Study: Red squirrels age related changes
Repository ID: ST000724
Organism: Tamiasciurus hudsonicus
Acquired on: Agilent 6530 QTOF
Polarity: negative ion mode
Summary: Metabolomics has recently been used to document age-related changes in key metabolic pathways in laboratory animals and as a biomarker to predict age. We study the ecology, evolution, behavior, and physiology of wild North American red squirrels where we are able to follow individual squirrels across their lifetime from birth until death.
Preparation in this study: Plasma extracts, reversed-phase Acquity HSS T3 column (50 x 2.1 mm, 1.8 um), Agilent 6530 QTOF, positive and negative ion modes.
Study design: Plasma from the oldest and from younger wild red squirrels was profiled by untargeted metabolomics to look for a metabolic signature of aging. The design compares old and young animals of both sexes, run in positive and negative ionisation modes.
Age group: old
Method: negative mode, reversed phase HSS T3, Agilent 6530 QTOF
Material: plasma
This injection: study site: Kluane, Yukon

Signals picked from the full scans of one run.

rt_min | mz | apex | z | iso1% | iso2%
4.89 | 129.056 | 3.3e5 | 1 | 6 | 1
4.92 | 178.051 | 1.5e5 | 1 | 10 | 1
4.94 | 160.842 | 7.9e3 | - | - | -
4.95 | 162.839 | 7.7e3 | - | - | -
5.07 | 121.029 | 7.9e3 | 1 | 10 | -
5.25 | 273.007 | 1.2e4 | 1 | 12 | 9
5.47 | 137.037 | 3.1e4 | 1 | 8 | 1
5.47 | 205.025 | 1.9e4 | 1 | 11 | -
5.47 | 194.996 | 1.1e4 | 1 | 10 | -
5.47 | 297.064 | 1.1e4 | 1 | 17 | -
5.48 | 131.071 | 8.1e3 | 1 | 8 | -
5.66 | 131.071 | 4.5e4 | 1 | 6 | 1
5.77 | 212.979 | 4.2e4 | 1 | 5 | -
5.77 | 168.989 | 2.8e4 | 1 | 4 | -
5.77 | 192.066 | 1.5e4 | 1 | 14 | -
5.84 | 250.072 | 9.7e3 | 1 | 14 | -
6.50 | 361.129 | 2.3e4 | 1 | 23 | 5
6.57 | 131.071 | 1.3e4 | 1 | 8 | -
6.60 | 249.088 | 1.1e4 | 1 | 17 | -
6.67 | 165.055 | 3.8e4 | 1 | 12 | -
6.74 | 345.134 | 2.6e4 | 1 | 24 | 4
6.98 | 172.098 | 1.1e4 | 1 | 11 | -
7.19 | 199.007 | 1.0e4 | 1 | 11 | -
7.23 | 165.055 | 1.1e4 | 1 | 12 | -
7.33 | 172.098 | 6.3e4 | 1 | 10 | 2
7.55 | 345.135 | 8.0e4 | 1 | 20 | 4
7.66 | 165.032 | 1.4e4 | 1 | 12 | -
7.80 | 145.042 | 9.4e3 | 1 | 11 | -
7.88 | 206.082 | 2.3e4 | - | - | -
7.90 | 172.098 | 1.3e4 | 1 | 10 | -
7.91 | 143.071 | 2.6e4 | 1 | 8 | -
8.00 | 295.082 | 4.4e4 | 1 | 17 | 3
8.11 | 245.093 | 2.1e4 | 1 | 17 | 4
8.42 | 137.024 | 2.1e4 | - | - | -
8.46 | 173.081 | 1.4e4 | 1 | 12 | -
8.53 | 112.986 | 1.5e4 | - | - | -
8.62 | 414.125 | 8.9e3 | - | - | -
8.64 | 816.142 | 1.3e4 | 1 | 46 | 72
8.65 | 381.112 | 1.3e5 | - | - | -
8.66 | 691.278 | 2.3e6 | 1 | 44 | 12
8.66 | 345.135 | 1.5e6 | 1 | 21 | 3
8.66 | 713.260 | 2.1e5 | 1 | 43 | 11
8.66 | 691.505 | 1.7e5 | - | - | -
8.66 | 383.109 | 4.5e4 | 1 | 19 | 4
8.66 | 239.144 | 1.0e4 | 1 | 19 | -
8.68 | 382.115 | 2.7e4 | - | - | -
8.69 | 505.977 | 1.5e4 | - | - | -
8.69 | 507.974 | 1.4e4 | - | - | -
8.71 | 413.122 | 3.8e4 | - | - | -
8.72 | 403.093 | 1.2e4 | 1 | 21 | 33
8.77 | 204.066 | 8.4e3 | 1 | 16 | -
8.82 | 311.092 | 2.0e4 | 1 | 25 | 5
8.90 | 236.092 | 9.1e3 | 1 | 16 | -
9.07 | 405.109 | 7.9e3 | 1 | 23 | 36
9.08 | 347.151 | 2.5e5 | 1 | 20 | 3
9.08 | 695.307 | 3.9e4 | 1 | 41 | 11
9.08 | 383.127 | 3.1e4 | 1 | 21 | 33
9.08 | 415.138 | 2.0e4 | 1 | 23 | 5
9.08 | 717.289 | 9.5e3 | 1 | 45 | 12
9.71 | 175.097 | 9.3e3 | 1 | 11 | -
9.78 | 189.113 | 9.4e3 | 1 | 11 | -
10.20 | 189.113 | 8.8e3 | 1 | 12 | -
10.31 | 145.087 | 8.8e3 | 1 | 9 | -
10.65 | 203.129 | 1.3e4 | 1 | 14 | -
10.71 | 473.146 | 4.6e4 | 1 | 25 | 5
10.85 | 349.106 | 7.6e3 | 1 | 20 | 37
10.95 | 187.097 | 6.7e4 | 1 | 10 | 2
11.23 | 203.128 | 1.3e4 | 1 | 10 | -
11.75 | 509.239 | 8.9e3 | 1 | 25 | -
11.92 | 159.102 | 1.7e4 | 1 | 9 | -
12.03 | 359.129 | 7.8e3 | 1 | 25 | -
12.28 | 527.250 | 1.2e4 | 1 | 29 | 7
12.29 | 157.087 | 9.2e3 | 1 | 13 | -
12.44 | 413.182 | 8.5e3 | 1 | 23 | -
13.18 | 385.188 | 9.4e3 | 1 | 20 | 10
13.19 | 209.095 | 1.2e4 | 1 | 11 | -
13.29 | 159.102 | 3.8e4 | 1 | 10 | 1
13.41 | 115.076 | 9.8e3 | 1 | 7 | -
13.60 | 229.144 | 8.6e3 | 1 | 14 | -
13.60 | 395.164 | 7.7e3 | 1 | 25 | 36
13.67 | 169.087 | 9.9e3 | 1 | 13 | -
13.75 | 185.118 | 1.0e4 | 1 | 14 | -
14.01 | 513.271 | 8.3e3 | 1 | 34 | 9
14.04 | 407.208 | 7.6e4 | 1 | 23 | 8
14.04 | 397.179 | 4.2e4 | 1 | 24 | 38
14.12 | 493.245 | 1.8e4 | 1 | 32 | 7
14.13 | 687.288 | 1.1e4 | 1 | 34 | -
14.30 | 359.171 | 1.7e4 | 1 | 22 | 5
14.36 | 343.140 | 1.3e4 | 1 | 23 | -
14.36 | 411.185 | 1.5e4 | 1 | 25 | 11
14.38 | 689.302 | 9.9e3 | 1 | 42 | 12
14.49 | 514.285 | 8.5e3 | 1 | 43 | 15
14.67 | 429.213 | 8.7e3 | 1 | 22 | 8
14.68 | 667.333 | 1.0e4 | 1 | 38 | 9
14.82 | 614.331 | 1.0e4 | 1 | 35 | 10
14.85 | 511.255 | 8.5e3 | 1 | 28 | -
15.05 | 511.255 | 8.0e3 | 1 | 32 | -
15.06 | 614.331 | 9.9e3 | 1 | 34 | 11
15.14 | 513.271 | 2.0e4 | 1 | 29 | 7
15.22 | 229.145 | 1.7e5 | 1 | 13 | 2
15.22 | 297.132 | 1.9e4 | 1 | 14 | 3
15.27 | 509.239 | 7.8e3 | 1 | 31 | -
15.61 | 513.270 | 9.2e3 | - | - | -
15.62 | 185.118 | 7.6e3 | 1 | 10 | -
15.71 | 511.255 | 9.5e3 | - | - | -
15.90 | 513.270 | 9.4e3 | 1 | 39 | -
15.92 | 253.145 | 1.2e4 | 1 | 18 | -
16.01 | 242.176 | 1.3e4 | 1 | 18 | -
16.04 | 307.061 | 1.3e4 | 1 | 21 | -
16.06 | 185.118 | 1.2e5 | 1 | 11 | 1
16.06 | 253.107 | 8.3e3 | 1 | 18 | -
16.14 | 415.190 | 8.4e3 | 1 | 26 | 41
16.15 | 425.218 | 8.8e3 | 1 | 25 | -
16.19 | 257.176 | 1.3e4 | 1 | 18 | 3
16.20 | 511.255 | 1.3e4 | 1 | 47 | -
16.21 | 497.276 | 8.2e3 | 1 | 35 | 8
16.53 | 187.133 | 1.4e4 | 1 | 12 | -
16.71 | 299.186 | 1.5e4 | 1 | 19 | -
16.72 | 229.144 | 1.4e4 | 1 | 16 | -
16.76 | 239.128 | 1.1e4 | 1 | 15 | -
16.87 | 255.160 | 9.9e3 | 1 | 13 | -
16.96 | 329.234 | 1.9e4 | 1 | 20 | 3
17.01 | 343.177 | 6.4e4 | 1 | 18 | 3
17.12 | 285.207 | 1.6e4 | 1 | 18 | 4
17.24 | 301.202 | 4.7e4 | 1 | 19 | 3
17.43 | 359.171 | 1.6e4 | 1 | 19 | 7
17.47 | 309.170 | 9.9e3 | 1 | 21 | 4
17.48 | 594.305 | 7.6e3 | 1 | 33 | -
17.51 | 187.134 | 9.2e4 | 1 | 11 | 2
17.54 | 194.082 | 5.6e4 | 1 | 10 | -
17.58 | 293.176 | 2.5e4 | 1 | 19 | 3
17.64 | 287.223 | 1.0e5 | 1 | 17 | 3
17.64 | 355.210 | 8.2e3 | 1 | 21 | -
17.94 | 594.306 | 3.6e4 | 1 | 30 | -
18.04 | 541.337 | 1.4e4 | 1 | 34 | 10
18.09 | 594.306 | 3.5e4 | 1 | 32 | -
18.16 | 596.321 | 1.8e4 | 1 | 31 | 8
18.30 | 213.149 | 1.6e4 | 1 | 13 | -
18.57 | 514.286 | 4.9e5 | 1 | 28 | 9
18.57 | 582.272 | 2.2e4 | 1 | 31 | -
18.59 | 435.203 | 1.2e4 | 1 | 25 | 7
18.68 | 215.165 | 8.8e3 | 1 | 16 | -
19.08 | 541.339 | 3.0e4 | 1 | 33 | 8
19.08 | 531.310 | 8.5e3 | 1 | 40 | 45
19.29 | 371.208 | 1.5e4 | 1 | 24 | 6
19.43 | 437.218 | 1.0e4 | 1 | 30 | 7
19.48 | 251.128 | 1.0e4 | 1 | 16 | -
19.62 | 215.165 | 1.0e4 | 1 | 15 | -
19.65 | 309.207 | 9.2e3 | - | - | -
19.67 | 578.310 | 1.5e4 | 1 | 34 | -
19.68 | 347.207 | 1.3e4 | 1 | 24 | -
19.68 | 525.344 | 1.2e5 | 1 | 31 | 6
19.68 | 515.315 | 3.1e4 | 1 | 31 | 37
19.72 | 311.223 | 1.9e4 | 1 | 24 | -
19.81 | 411.203 | 1.5e4 | 1 | 24 | 6
19.87 | 239.165 | 1.9e4 | 1 | 16 | 3
19.87 | 578.310 | 1.7e4 | 1 | 31 | -
19.98 | 277.179 | 8.7e3 | 1 | 21 | -
19.99 | 580.326 | 2.5e4 | 1 | 28 | 6
20.01 | 596.321 | 1.1e4 | 1 | 31 | 8
20.02 | 347.207 | 1.3e4 | 1 | 19 | 9
20.03 | 525.345 | 7.7e5 | 1 | 32 | 6
20.03 | 515.316 | 1.5e5 | 1 | 30 | 35
20.03 | 995.660 | 4.6e4 | 1 | 62 | 53
20.11 | 578.310 | 8.0e3 | 1 | 31 | -
20.14 | 309.207 | 4.9e4 | 1 | 19 | -
20.19 | 498.290 | 5.4e4 | 1 | 30 | 9
20.20 | 257.176 | 2.9e4 | 1 | 17 | 3
20.25 | 311.222 | 2.5e4 | 1 | 23 | -
20.35 | 611.380 | 1.0e4 | 1 | 38 | 11
20.39 | 313.239 | 7.8e4 | 1 | 18 | 3
20.42 | 385.224 | 4.5e4 | 1 | 22 | 5
20.45 | 221.154 | 1.1e4 | 1 | 16 | -
20.54 | 397.224 | 7.0e4 | 1 | 21 | 4
20.54 | 279.197 | 1.0e4 | 1 | 21 | -
20.63 | 174.956 | 7.7e3 | - | - | -
20.77 | 309.207 | 8.1e3 | 1 | 20 | -
20.80 | 373.223 | 8.1e3 | 1 | 23 | 6
20.89 | 361.224 | 4.6e4 | 1 | 19 | 4
20.96 | 389.218 | 9.8e3 | 1 | 21 | -
20.97 | 445.295 | 9.1e3 | 1 | 29 | 8
21.01 | 241.181 | 1.2e4 | 1 | 15 | -
21.09 | 361.224 | 9.1e3 | 1 | 23 | 8
21.11 | 379.249 | 9.1e3 | 1 | 29 | -
21.16 | 293.212 | 9.0e3 | 1 | 23 | -
21.18 | 399.238 | 1.2e4 | 1 | 23 | -
21.22 | 250.145 | 1.7e4 | 1 | 18 | -
21.23 | 309.207 | 1.6e4 | 1 | 17 | 6
21.29 | 315.254 | 2.2e4 | 1 | 19 | -
21.29 | 285.207 | 2.1e4 | 1 | 17 | -
21.32 | 293.212 | 9.8e3 | 1 | 21 | -
21.39 | 265.148 | 3.9e4 | - | - | -
21.46 | 271.227 | 1.4e4 | 1 | 18 | 4
21.55 | 753.407 | 1.5e4 | 1 | 48 | 14
21.56 | 376.202 | 1.5e4 | 2 | 47 | -
21.57 | 311.222 | 1.7e4 | 1 | 21 | -
21.59 | 295.228 | 9.9e4 | 1 | 18 | 4
21.59 | 293.212 | 4.0e4 | 1 | 20 | -
21.59 | 363.216 | 8.0e3 | 1 | 24 | 15
21.64 | 555.426 | 7.7e3 | 1 | 35 | 10
21.64 | 512.300 | 5.1e4 | 1 | 25 | 5
21.64 | 502.271 | 9.0e3 | 1 | 28 | 38
21.69 | 293.212 | 2.4e4 | - | - | -
21.69 | 271.227 | 8.6e3 | 1 | 16 | -
21.70 | 431.280 | 1.0e4 | 1 | 33 | -
21.71 | 562.317 | 1.4e5 | 1 | 29 | 6
21.71 | 311.223 | 1.3e5 | 1 | 18 | 3
21.71 | 552.287 | 2.4e4 | 1 | 31 | 39
21.71 | 333.205 | 1.1e4 | 1 | 22 | -
21.71 | 630.303 | 1.0e4 | 1 | 30 | 7
21.71 | 828.540 | 8.9e3 | 1 | 48 | 12
21.73 | 538.316 | 2.9e4 | 1 | 28 | -
21.76 | 474.263 | 2.1e4 | 1 | 28 | 7
21.77 | 379.249 | 1.1e4 | 1 | 28 | -
21.77 | 144.923 | 1.0e4 | - | - | -
21.78 | 297.153 | 1.8e4 | - | - | -
21.83 | 297.243 | 6.1e4 | 1 | 19 | 3
21.83 | 378.243 | 3.4e4 | - | - | -
21.83 | 319.227 | 1.9e4 | 1 | 22 | -
21.84 | 337.238 | 6.2e4 | 1 | 21 | -
21.84 | 586.315 | 1.7e4 | 1 | 35 | 8
21.84 | 557.441 | 1.2e4 | 1 | 37 | -
21.84 | 299.096 | 8.8e3 | 1 | 30 | -
21.84 | 199.170 | 2.8e4 | 1 | 14 | -
21.84 | 267.157 | 9.5e3 | 1 | 15 | -
21.87 | 562.316 | 7.0e5 | 1 | 29 | 6
21.87 | 552.286 | 9.0e4 | 1 | 27 | 33
21.87 | 361.205 | 2.9e4 | 1 | 20 | 13
21.87 | 630.302 | 2.8e4 | 1 | 33 | 10
21.87 | 120.996 | 1.9e4 | 1 | 5 | -
21.87 | 878.522 | 1.3e4 | 1 | 52 | 23
21.87 | 502.294 | 9.8e3 | 1 | 36 | 11
21.88 | 295.228 | 2.0e4 | 1 | 20 | -
21.88 | 429.301 | 1.4e4 | 1 | 29 | -
21.88 | 814.555 | 8.4e3 | 1 | 48 | 19
21.89 | 538.316 | 1.2e5 | 1 | 26 | 6
21.89 | 445.188 | 4.3e4 | 1 | 21 | 9
21.89 | 528.287 | 1.6e4 | 1 | 26 | 36
21.89 | 991.579 | 8.3e3 | 1 | 56 | 22
21.89 | 343.083 | 7.9e3 | - | - | -
21.90 | 894.519 | 8.2e4 | 1 | 47 | 20
21.90 | 474.263 | 6.1e4 | 1 | 26 | 5
21.91 | 870.519 | 7.8e4 | 1 | 47 | 17
21.91 | 852.471 | 1.0e4 | 1 | 48 | -
21.92 | 755.410 | 8.4e5 | 1 | 41 | 19
21.92 | 377.202 | 6.7e5 | 1 | 20 | 7
21.92 | 136.992 | 4.7e5 | 1 | 4 | 4
21.92 | 413.178 | 1.5e5 | 1 | 20 | 37
21.92 | 477.127 | 1.1e5 | 1 | 31 | 13
21.92 | 777.392 | 8.2e4 | 1 | 40 | 19
21.92 | 538.043 | 3.6e4 | 1 | 22 | 94
21.92 | 496.100 | 2.7e4 | 1 | 34 | 42
21.92 | 197.808 | 1.7e4 | - | - | -
21.92 | 195.811 | 1.4e4 | - | - | -
21.92 | 73.030 | 1.3e4 | - | - | -
21.92 | 542.038 | 1.2e4 | 1 | 23 | -
21.92 | 199.805 | 8.5e3 | - | - | -
21.94 | 727.446 | 1.2e4 | 1 | 40 | -
21.94 | 349.238 | 8.8e4 | 1 | 24 | 4
21.94 | 435.159 | 1.7e4 | 1 | 22 | 40
21.96 | 475.303 | 8.1e3 | 1 | 32 | -
21.97 | 433.296 | 8.1e3 | 1 | 30 | -
22.00 | 249.150 | 1.9e4 | 1 | 20 | -
22.00 | 622.290 | 8.0e3 | 1 | 27 | 42
22.01 | 564.332 | 6.2e5 | 1 | 30 | 6
22.01 | 554.302 | 8.0e4 | 1 | 29 | 34
22.01 | 632.319 | 2.9e4 | 1 | 30 | 8
22.01 | 504.309 | 7.5e3 | 1 | 38 | -
22.01 | 636.263 | 7.5e3 | 1 | 37 | 17
22.03 | 383.227 | 1.1e4 | 1 | 27 | -
22.03 | 361.238 | 7.9e3 | 1 | 23 | -
22.04 | 588.332 | 1.5e5 | 1 | 31 | 7
22.04 | 476.279 | 9.1e4 | 1 | 25 | 5
22.04 | 526.316 | 7.4e4 | 1 | 27 | 9
22.04 | 317.213 | 2.6e4 | 1 | 20 | -
22.04 | 337.238 | 1.5e4 | 1 | 26 | 7
22.04 | 130.944 | 4.0e4 | - | - | -
22.04 | 100.934 | 3.2e4 | 1 | 14 | 6
22.04 | 578.303 | 2.3e4 | 1 | 35 | 38
22.04 | 116.928 | 1.5e4 | - | - | -
22.04 | 516.287 | 1.3e4 | 1 | 29 | 41
22.04 | 612.329 | 1.2e4 | 1 | 35 | 8
22.04 | 656.318 | 7.9e3 | 1 | 42 | 14
22.05 | 144.923 | 1.3e4 | - | - | -
22.05 | 380.257 | 8.6e3 | - | - | -
22.06 | 500.279 | 4.3e4 | 1 | 27 | 7
22.07 | 524.279 | 1.0e4 | 1 | 31 | -
22.09 | 313.238 | 4.6e4 | 1 | 20 | 3
22.09 | 469.318 | 1.2e4 | 1 | 24 | -
22.09 | 309.174 | 8.7e3 | - | - | -
22.10 | 297.243 | 1.9e4 | 1 | 24 | -
22.12 | 632.319 | 2.5e4 | 1 | 32 | -
22.12 | 349.238 | 1.3e4 | 1 | 25 | -
22.13 | 554.303 | 8.8e4 | 1 | 29 | 35
22.14 | 564.332 | 1.1e6 | 1 | 31 | 6
22.14 | 504.310 | 1.2e4 | 1 | 36 | -
22.14 | 299.259 | 4.7e4 | 1 | 21 | -
22.14 | 401.143 | 7.7e3 | - | - | -
22.15 | 588.332 | 2.2e5 | 1 | 31 | -
22.16 | 476.279 | 4.5e5 | 1 | 24 | 4
22.16 | 578.304 | 1.7e4 | 1 | 31 | 38
22.16 | 612.330 | 1.4e4 | 1 | 32 | -
22.17 | 500.279 | 1.2e5 | 1 | 29 | 5
22.17 | 995.610 | 3.3e4 | 1 | 54 | 18
22.17 | 524.278 | 2.1e4 | 1 | 30 | 6
22.18 | 295.227 | 9.3e3 | 1 | 19 | -
22.19 | 971.610 | 1.2e4 | 1 | 56 | 17
22.19 | 540.332 | 3.5e5 | 1 | 27 | 5
22.19 | 530.302 | 3.9e4 | 1 | 27 | 35
22.19 | 469.317 | 1.9e4 | 1 | 30 | 8
22.19 | 608.319 | 1.3e4 | 1 | 28 | 9
22.21 | 397.295 | 1.4e4 | 1 | 27 | -
22.21 | 552.332 | 9.0e3 | 1 | 31 | -
22.21 | 452.284 | 8.5e3 | - | - | -
22.22 | 349.239 | 2.9e4 | 1 | 26 | -
22.23 | 375.254 | 9.5e3 | 1 | 27 | -
22.23 | 144.923 | 8.1e3 | - | - | -
22.24 | 100.934 | 2.2e4 | - | - | -
22.25 | 321.175 | 1.2e5 | 1 | 17 | 7
22.25 | 590.347 | 3.4e4 | 1 | 32 | 8
22.25 | 130.944 | 2.9e4 | 1 | 14 | 5
22.25 | 489.359 | 2.0e4 | 1 | 35 | -
22.26 | 363.255 | 1.7e5 | 1 | 22 | 4
22.26 | 319.264 | 1.5e4 | 1 | 24 | -
22.26 | 385.236 | 9.2e3 | - | - | -
22.27 | 694.394 | 1.3e4 | 1 | 47 | 16
22.28 | 858.588 | 1.3e4 | 1 | 55 | -
22.28 | 339.256 | 9.5e3 | 1 | 20 | -
22.29 | 608.329 | 2.6e4 | 1 | 29 | 8
22.29 | 376.156 | 9.5e3 | - | - | -
22.29 | 816.508 | 9.4e3 | 1 | 45 | -
22.29 | 577.376 | 7.5e3 | - | - | -
22.30 | 530.304 | 8.6e4 | 1 | 27 | 36
22.30 | 540.333 | 1.2e6 | 1 | 28 | 6
22.31 | 480.310 | 1.5e4 | 1 | 34 | -
22.32 | 400.214 | 2.0e4 | 1 | 29 | -
22.32 | 533.305 | 7.9e3 | 1 | 18 | -
22.33 | 452.279 | 7.1e4 | 1 | 23 | 5
22.33 | 271.228 | 8.0e3 | 1 | 19 | -
22.34 | 566.348 | 7.3e4 | 1 | 30 | -
22.35 | 478.295 | 2.6e4 | 1 | 29 | -
22.36 | 590.348 | 1.9e5 | 1 | 31 | 7
22.36 | 580.318 | 2.2e4 | 1 | 34 | 41
22.36 | 423.311 | 1.3e4 | 1 | 33 | -
22.37 | 670.393 | 5.2e4 | 1 | 33 | 10
22.37 | 502.294 | 1.9e4 | 1 | 34 | -
22.37 | 638.366 | 1.4e4 | 1 | 30 | -
22.37 | 251.201 | 1.3e4 | 1 | 18 | -
22.37 | 658.336 | 9.5e3 | 1 | 35 | -
22.38 | 660.364 | 8.4e3 | - | - | -
22.39 | 614.347 | 2.2e4 | 1 | 34 | 10
22.40 | 526.295 | 7.9e3 | - | - | -
22.40 | 726.418 | 7.7e3 | - | - | -
22.41 | 551.360 | 1.9e4 | 1 | 37 | 10
22.42 | 377.273 | 3.7e4 | - | - | -
22.43 | 566.348 | 8.4e5 | 1 | 30 | 6
22.43 | 556.319 | 7.4e4 | 1 | 30 | 35
22.43 | 506.327 | 1.1e4 | 1 | 33 | 9
22.45 | 478.295 | 1.7e5 | 1 | 24 | -
22.45 | 399.276 | 2.0e4 | - | - | -
22.45 | 400.213 | 9.1e3 | - | - | -
22.45 | 425.328 | 4.4e4 | 1 | 29 | 5
22.46 | 378.276 | 1.0e4 | - | - | -
22.47 | 696.409 | 1.6e4 | 1 | 36 | 20
22.47 | 592.362 | 1.1e4 | 1 | 39 | -
22.47 | 297.243 | 9.0e3 | 1 | 23 | -
22.48 | 271.228 | 3.0e4 | 1 | 17 | -
22.48 | 367.245 | 8.0e3 | - | - | -
22.49 | 885.551 | 2.6e4 | - | - | -
22.50 | 227.202 | 5.0e4 | 1 | 17 | -
22.50 | 295.190 | 1.4e4 | 1 | 15 | -
22.50 | 616.362 | 7.9e3 | 1 | 37 | 13
22.51 | 581.478 | 1.7e4 | 1 | 35 | -
22.52 | 554.348 | 2.2e5 | 1 | 27 | 6
22.52 | 389.247 | 9.1e4 | 1 | 23 | -
22.52 | 399.275 | 8.7e4 | 1 | 25 | 5
22.52 | 544.318 | 3.0e4 | 1 | 30 | 36
22.52 | 622.338 | 1.2e4 | - | - | -
22.53 | 415.284 | 1.2e4 | 1 | 31 | -
22.53 | 341.269 | 9.0e3 | 1 | 23 | -
22.54 | 466.296 | 8.4e3 | - | - | -
22.55 | 392.289 | 1.5e4 | - | - | -
22.55 | 301.218 | 1.2e4 | 1 | 21 | -
22.55 | 449.326 | 9.8e3 | 1 | 34 | -
22.55 | 592.363 | 1.1e5 | 1 | 33 | 8
22.55 | 526.352 | 1.7e4 | 1 | 27 | -
22.55 | 660.358 | 8.2e3 | 1 | 34 | -
22.56 | 582.334 | 1.5e4 | 1 | 34 | 41
22.57 | 740.435 | 1.1e4 | 1 | 40 | -
22.57 | 824.578 | 1.0e4 | 1 | 52 | -
22.57 | 593.275 | 8.6e3 | - | - | -
22.57 | 504.309 | 8.3e3 | 1 | 32 | -
22.58 | 277.218 | 6.6e5 | 1 | 19 | 2
22.58 | 345.205 | 5.3e4 | 1 | 18 | -
22.58 | 577.424 | 3.4e4 | 1 | 42 | 9
22.58 | 311.169 | 2.3e4 | - | - | -
22.58 | 377.143 | 1.4e4 | 1 | 35 | -
22.58 | 638.364 | 1.2e4 | - | - | -
22.58 | 313.193 | 8.2e3 | 1 | 21 | 35
22.58 | 639.376 | 7.5e3 | - | - | -
